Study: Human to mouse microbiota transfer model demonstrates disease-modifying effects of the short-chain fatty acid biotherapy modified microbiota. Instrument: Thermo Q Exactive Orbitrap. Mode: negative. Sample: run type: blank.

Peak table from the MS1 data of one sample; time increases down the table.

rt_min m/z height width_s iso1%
8.79 237.0912 3.5e4 77 -
8.79 292.3969 3.4e4 14 -
8.81 472.0221 1.2e5 16 -
8.81 220.1302 3.6e4 7 -
8.81 240.0675 3.5e4 14 -
8.83 537.9937 1.3e5 15 18
8.83 200.0023 1.2e5 13 -
8.83 577.9857 8.1e4 17 -
8.83 388.0659 4.3e4 15 -
8.83 410.0472 4.0e4 17 -
8.83 668.7652 3.8e4 14 -
8.83 345.3790 3.2e4 33 -
8.84 672.4364 6.1e4 17 -
8.84 683.9502 5.5e4 17 -
8.84 621.9746 5.1e4 14 -
8.84 100.9963 3.7e4 15 -
8.84 428.8595 3.4e4 9 -
8.86 516.0114 6.1e4 11 -
8.86 100.0015 3.4e4 27 -
8.87 220.0927 1.6e5 11 -
8.89 643.9579 1.1e5 14 -
8.89 220.0839 7.9e4 11 -
8.89 220.1237 7.4e4 10 -
8.89 749.9209 5.9e4 16 -
8.91 145.0513 1.2e5 4 -
8.91 109.0407 1.2e5 4 -
8.91 646.7794 4.9e4 37 -
8.91 124.0515 3.4e4 13 -
8.91 123.0563 3.3e4 8 -
8.91 238.0521 3.2e4 12 -
8.92 286.8905 5.0e4 124 -
8.92 361.8725 4.1e4 8 -
8.92 220.0592 3.4e4 9 -
8.94 589.9106 4.2e4 116 -
8.95 734.7337 6.3e4 103 -
8.98 336.8927 9.6e4 39 -
8.98 100.9924 5.4e4 23 -
9.00 239.9296 3.6e4 24 -
9.00 261.1495 3.3e4 8 -
9.01 269.2121 3.4e4 10 -
9.03 299.8820 3.4e4 4 -
9.05 353.8887 5.6e4 8 -
9.06 384.8746 3.3e4 10 -
9.08 674.7900 3.8e4 12 -
9.09 439.8520 5.2e4 13 -
9.11 970.6830 3.8e4 28 -
9.11 447.8340 3.8e4 17 -
9.11 690.7599 3.6e4 31 -
9.11 511.8105 3.3e4 18 -
9.13 419.8725 3.4e4 20 -
9.13 451.8768 3.3e4 22 -
9.13 197.0456 3.2e4 20 -
9.16 100.9739 5.3e4 34 -
9.16 515.8517 4.9e4 10 -
9.16 557.8410 3.5e4 16 -
9.16 679.7652 3.3e4 8 -
9.17 100.9786 6.1e4 18 -
9.17 100.9910 6.0e4 14 -
9.17 428.8600 3.6e4 20 -
9.19 946.6605 7.1e4 58 -
9.20 368.8855 3.8e4 20 -
9.22 485.8515 3.4e4 28 -
9.24 238.9130 9.3e4 73 -
9.24 629.7875 6.5e4 30 -
9.24 704.7611 3.9e4 7 -
9.25 877.7024 3.7e4 9 -
9.27 185.6074 7.1e4 44 -
9.27 100.9789 6.5e4 18 -
9.27 788.7340 4.5e4 8 -
9.27 726.7467 4.2e4 11 -
9.27 852.7087 3.9e4 16 -
9.27 760.7473 3.3e4 12 -
9.28 840.6981 1.2e5 93 -
9.28 567.8010 4.5e4 56 -
9.28 167.9607 3.3e4 27 -
9.28 1116.6321 3.3e4 9 -
9.30 341.8690 3.9e4 21 -
9.30 826.7277 3.4e4 26 -
9.31 361.8676 4.2e4 19 -
9.31 478.8311 4.2e4 46 -
9.31 668.7661 3.8e4 23 -
9.31 235.9536 3.5e4 115 -
9.31 365.3751 3.4e4 34 -
9.33 375.8685 1.2e5 116 -
9.33 524.8292 3.3e4 9 -
9.35 372.8601 4.1e4 62 -
9.35 393.2004 4.0e4 28 -
9.35 799.7278 3.9e4 19 -
9.36 598.7959 3.4e4 27 -
9.38 373.8844 7.8e4 61 -
9.38 100.9971 4.6e4 10 -
9.38 373.2241 3.9e4 46 -
9.38 116.0353 3.9e4 53 -
9.38 560.3161 3.2e4 21 -
9.39 620.7831 6.0e4 27 -
9.41 540.8144 6.6e4 102 -
9.41 780.7505 4.1e4 24 -
9.41 447.8335 3.5e4 16 -
9.42 96.9881 8.3e4 44 -
9.42 467.8313 4.3e4 48 -
9.42 788.7284 3.4e4 10 -
9.44 267.2329 3.6e4 30 -
9.46 950.6841 4.2e4 15 -
9.47 414.8497 4.3e4 24 -
9.47 418.3579 3.3e4 18 -
9.47 158.0823 3.2e4 11 -
9.49 100.9962 5.0e4 5 -
9.49 621.8125 4.7e4 36 -
9.49 333.8857 4.3e4 86 -
9.49 760.7472 4.1e4 19 -
9.49 461.8369 4.0e4 42 -
9.49 167.0350 3.4e4 43 -
9.49 428.8587 3.3e4 8 -
9.50 628.7696 1.1e5 144 -
9.50 458.8283 7.2e4 54 -
9.50 283.9066 3.6e4 22 -
9.52 924.6730 7.1e4 70 -
9.52 361.8670 5.0e4 8 -
9.52 130.0508 3.3e4 84 -
9.55 405.8463 5.7e4 44 -
9.55 735.7500 5.3e4 27 -
9.55 341.8689 3.3e4 25 -
9.57 345.3790 4.4e4 50 -
9.57 858.7015 3.3e4 10 -
9.58 483.9466 4.6e4 120 -
9.58 511.8106 3.9e4 27 -
9.58 436.8447 3.8e4 43 -
9.58 392.8548 3.6e4 81 -
9.60 662.7706 1.0e5 26 -
9.60 643.7944 4.7e4 18 -
9.60 100.9799 4.3e4 9 -
9.60 864.7177 4.0e4 27 -
9.60 345.8792 3.8e4 16 -
9.61 651.7779 4.6e4 35 -
9.61 799.7277 4.4e4 20 -
9.61 143.0713 4.0e4 32 -
9.61 761.4750 3.8e4 23 -
9.61 239.9297 3.7e4 24 -
9.61 138.0560 3.6e4 22 -
9.63 425.8437 5.0e4 69 -
9.63 524.8681 3.6e4 12 -
9.63 714.4750 3.3e4 9 -
9.64 248.1033 8.5e4 14 -
9.64 553.7989 4.2e4 11 -
9.64 629.9026 3.6e4 17 -
9.64 724.7673 3.3e4 19 -
9.66 100.9917 5.6e4 35 -
9.66 670.7562 4.1e4 32 -
9.66 779.7278 4.0e4 47 -
9.66 508.8366 3.9e4 34 -
9.66 154.9475 3.8e4 10 -
9.66 694.8085 3.2e4 13 -
9.68 564.7939 4.8e4 19 -
9.69 757.7408 4.1e4 21 -
9.69 292.9120 3.9e4 22 -
9.71 320.9027 6.4e4 14 -
9.71 212.0753 3.6e4 22 -
9.72 749.7594 4.2e4 7 -
9.72 932.6887 3.5e4 11 -
9.74 384.8747 4.5e4 32 -
9.75 418.8643 6.0e4 78 -
9.75 103.0148 3.3e4 11 -
9.77 947.6752 5.6e4 15 -
9.77 723.7384 3.7e4 15 -
9.77 512.8374 3.7e4 9 -
9.77 1116.6304 3.6e4 28 -
9.79 100.9785 7.8e4 31 -
9.79 584.7935 3.9e4 11 -
9.80 447.8334 5.2e4 10 -
9.80 353.8886 4.5e4 19 -
9.80 886.7226 3.7e4 6 -
9.82 652.7847 1.1e5 76 -
9.82 197.1182 3.6e4 27 -
9.83 821.7164 5.5e4 8 -
9.83 325.9040 5.1e4 77 -
9.83 144.9707 5.1e4 19 -
9.83 760.7492 4.2e4 6 -
9.83 299.2593 3.4e4 23 -
9.83 152.0717 3.3e4 12 -
9.85 173.0955 9.7e4 14 -
9.85 858.7072 3.6e4 11 -
9.85 418.3585 3.6e4 4 -
9.86 259.0764 5.9e4 11 -
9.86 1030.6388 5.1e4 40 -
9.86 164.0716 4.0e4 52 -
9.86 225.7958 3.4e4 10 -
9.88 428.8595 4.3e4 10 -
9.88 135.0451 4.0e4 56 -
9.88 703.9206 3.9e4 8 -
9.88 663.8060 3.5e4 16 -
9.88 347.9075 3.2e4 12 -
9.90 491.9916 5.8e4 12 -
9.90 637.9479 3.8e4 11 -
9.90 199.1340 3.5e4 23 -
9.90 414.8476 3.4e4 7 -
9.91 597.9556 5.9e4 17 -
9.91 531.9834 5.3e4 15 -
9.91 173.1021 4.5e4 10 -
9.91 156.0752 3.9e4 10 -
9.91 886.7136 3.8e4 12 -
9.91 267.2329 3.5e4 6 -
9.93 214.0913 1.6e5 14 -
9.93 818.7087 5.3e4 21 -
9.93 426.0202 3.8e4 12 -
9.93 143.0713 3.4e4 20 -
9.94 100.9745 6.5e4 23 -
9.94 511.8108 3.4e4 9 -
9.94 292.3972 3.2e4 12 -
9.96 365.3752 5.5e4 11 -
9.97 618.8045 4.9e4 33 -
9.97 269.0455 4.0e4 85 -
9.97 91.0285 3.3e4 17 -
9.99 690.7583 4.9e4 24 -
10.00 202.0833 6.1e4 50 -
10.00 686.2779 3.8e4 8 -
10.02 100.9953 8.4e4 10 -
10.02 197.0455 4.7e4 117 -
10.02 864.7161 3.8e4 11 -
10.02 103.0147 3.7e4 11 -
10.04 168.0501 1.1e5 233 -
10.04 96.9880 9.4e4 22 -
10.04 515.8500 5.0e4 7 -
10.04 580.8123 4.9e4 49 -
10.04 390.3760 3.8e4 56 -
10.04 296.9074 3.5e4 8 -
10.04 536.2934 3.4e4 7 -
10.05 167.9317 9.5e4 80 -
10.05 386.8684 5.9e4 25 -
10.05 169.9287 3.7e4 19 -
10.07 808.7534 4.4e4 7 -
10.07 219.1050 3.9e4 18 -
10.07 451.8769 3.5e4 32 -
10.07 683.8144 3.4e4 7 -
10.08 292.1916 3.3e4 13 -
10.10 302.1624 6.2e4 33 -
10.10 481.8430 4.4e4 58 -
10.10 312.8966 3.5e4 87 -
10.11 109.0406 4.9e4 8 -
10.11 194.9057 4.6e4 23 -
10.11 1030.6404 4.5e4 28 -
10.11 508.8364 4.2e4 41 -
10.11 866.7125 4.1e4 24 -
10.13 761.4749 4.2e4 17 -
10.13 135.0310 3.9e4 56 -
10.15 222.1581 4.4e4 23 -
10.15 822.7252 4.2e4 11 -
10.15 779.7305 3.3e4 15 -
10.16 106.0409 1.1e5 13 -
10.16 144.9708 6.5e4 11 -
10.16 187.0612 3.5e4 75 -
10.18 295.4056 5.9e4 17 -
10.18 447.8337 3.5e4 24 -
10.18 485.8520 3.3e4 25 -
10.19 220.1789 4.9e4 79 -
10.19 705.7964 4.7e4 15 -
10.21 1116.6339 4.3e4 12 -
10.21 166.9494 3.4e4 10 -
10.21 686.2780 3.4e4 14 -
10.21 980.6613 3.3e4 8 -
10.22 133.0457 6.6e4 32 -
10.22 341.8692 4.2e4 11 -
10.22 813.7290 3.9e4 16 -
10.24 156.0309 5.8e4 33 -
10.24 671.7879 5.3e4 7 -
10.24 331.8934 3.7e4 10 -
10.26 210.0798 4.0e4 16 -
10.26 135.0452 3.8e4 39 -
10.27 545.8146 5.5e4 30 -
10.27 772.7414 3.8e4 8 -
10.27 630.8328 3.3e4 11 -
10.27 144.9562 3.3e4 8 -
10.29 739.2601 3.7e4 8 -
10.29 683.4387 3.5e4 24 -
10.29 672.8254 3.5e4 8 -
10.30 237.0913 6.3e4 57 -
10.30 534.8217 5.4e4 94 -
10.30 666.2803 4.9e4 12 -
10.30 780.7550 4.5e4 18 -
10.30 547.8271 3.6e4 5 -
10.30 267.2331 3.4e4 18 -
10.32 95.9801 1.3e5 101 -
10.32 606.7802 1.0e5 143 -
10.32 100.9785 9.2e4 19 -
10.32 292.9119 4.5e4 33 -
10.32 144.9636 4.1e4 9 -
10.33 629.7868 8.7e4 20 -
10.33 296.9075 4.0e4 24 -
10.33 598.7953 3.8e4 34 -
10.33 589.9111 3.6e4 18 -
10.35 699.4780 3.8e4 21 -
10.37 503.8234 1.6e5 124 -
10.37 702.7899 5.5e4 9 -
10.37 1116.6284 3.7e4 7 -
10.38 580.8113 3.8e4 24 -
10.38 405.8468 3.5e4 17 -
10.38 91.6384 3.3e4 14 -
10.40 758.7538 7.1e4 60 -
10.40 749.7592 5.5e4 14 -
10.40 283.9066 4.3e4 37 -
10.40 214.8328 3.9e4 43 -
10.41 950.6856 6.1e4 8 -
10.41 655.2869 3.6e4 8 -
10.43 736.7981 5.1e4 16 -
10.43 353.8891 4.8e4 54 -
10.43 118.0410 3.6e4 6 -
10.44 100.9739 9.5e4 6 -
10.44 719.2616 4.3e4 9 -
10.44 425.8429 3.9e4 7 -
10.44 91.6379 3.5e4 10 -
10.46 334.9173 3.5e4 11 -
10.47 103.9988 1.3e5 217 -
10.47 386.8691 4.9e4 11 -
10.47 646.7801 4.2e4 54 -
10.47 428.8605 4.1e4 11 -
10.47 137.0864 3.5e4 11 -
10.49 136.1073 6.2e4 13 -
10.49 279.2169 3.9e4 87 -
10.49 461.8371 3.5e4 12 -
10.49 992.6821 3.4e4 13 -
10.49 392.8545 3.3e4 7 -
10.51 164.0352 1.0e5 84 -
10.51 100.9797 7.9e4 8 -
10.51 904.7633 5.4e4 23 -
10.51 798.8033 5.3e4 19 -
10.51 166.9503 3.8e4 23 -
10.51 117.0557 3.5e4 11 -
10.52 187.0975 9.7e4 55 -
10.52 394.9466 7.0e4 11 -
10.52 560.9610 5.8e4 21 -
10.52 447.9294 4.7e4 17 -
10.52 947.6749 4.6e4 24 -
10.52 745.8223 4.3e4 23 -
10.54 177.0978 1.4e5 17 -
10.54 100.9800 8.5e4 4 -
10.54 567.8011 6.5e4 10 -
10.54 297.1983 5.3e4 13 -
10.54 494.9899 3.8e4 16 -
10.55 679.5020 4.7e4 60 -
10.55 666.9243 3.8e4 10 -
10.57 170.9968 8.8e4 144 -
10.57 712.7437 6.4e4 24 -
10.57 222.0824 4.9e4 8 -
10.57 600.9529 4.0e4 16 -
10.57 454.9972 3.9e4 13 -
10.57 398.3609 3.6e4 31 -
10.57 469.9231 3.4e4 4 -
10.57 702.7884 3.3e4 9 -
10.58 136.1011 1.3e5 18 -
10.58 427.9314 4.4e4 14 -
10.58 485.8515 4.3e4 13 -
10.58 228.9437 3.6e4 109 -
10.58 128.0717 3.6e4 16 -
10.58 671.7880 3.4e4 8 -
10.60 747.7875 4.2e4 9 -
10.62 121.0406 5.0e4 38 -
10.62 692.8398 4.8e4 9 -
10.62 597.3863 3.9e4 45 -
10.62 125.0355 3.6e4 8 -
10.62 365.3745 3.5e4 16 -
10.62 110.0247 3.4e4 9 -
10.63 726.7473 5.6e4 70 -
10.63 414.8489 3.6e4 7 -
10.63 212.8347 3.3e4 17 -
10.63 313.9178 3.3e4 15 -
10.65 252.1240 5.0e4 44 -
10.65 811.7579 4.8e4 8 -
10.65 199.1340 3.8e4 14 -
10.65 292.1919 3.7e4 9 -
10.66 564.7929 5.3e4 53 -
10.66 739.2585 4.1e4 8 -
10.66 451.8770 4.0e4 9 -
10.68 732.0923 6.6e4 14 -
10.68 154.9475 3.8e4 13 -
10.69 314.1247 8.4e4 35 -
10.69 673.7650 5.9e4 55 -
10.69 651.7784 5.3e4 50 -
10.69 212.0752 3.7e4 36 -
10.71 100.9734 1.1e5 6 -
10.71 618.8061 4.9e4 23 -
10.71 439.8501 4.3e4 7 -
10.71 818.7097 4.0e4 17 -
10.71 118.0410 3.8e4 13 -
10.71 683.7666 3.6e4 7 -
10.71 196.9355 3.4e4 13 -
10.73 406.8698 4.0e4 10 -
10.73 91.6384 3.7e4 18 -
10.73 405.8473 3.3e4 5 -
10.74 886.7191 6.3e4 39 -
10.74 461.8386 5.3e4 5 -
10.74 705.7949 5.3e4 16 -
10.74 418.8623 4.6e4 15 -
10.76 143.0712 4.0e4 53 -
10.76 116.0352 3.9e4 22 -
10.76 451.8438 3.4e4 9 -
10.76 163.9635 3.2e4 8 -
10.77 640.7831 7.9e4 10 -
10.77 425.8437 4.9e4 14 -
10.77 239.9294 4.4e4 7 -
10.77 376.8658 4.2e4 15 -
10.77 140.0353 3.7e4 29 -
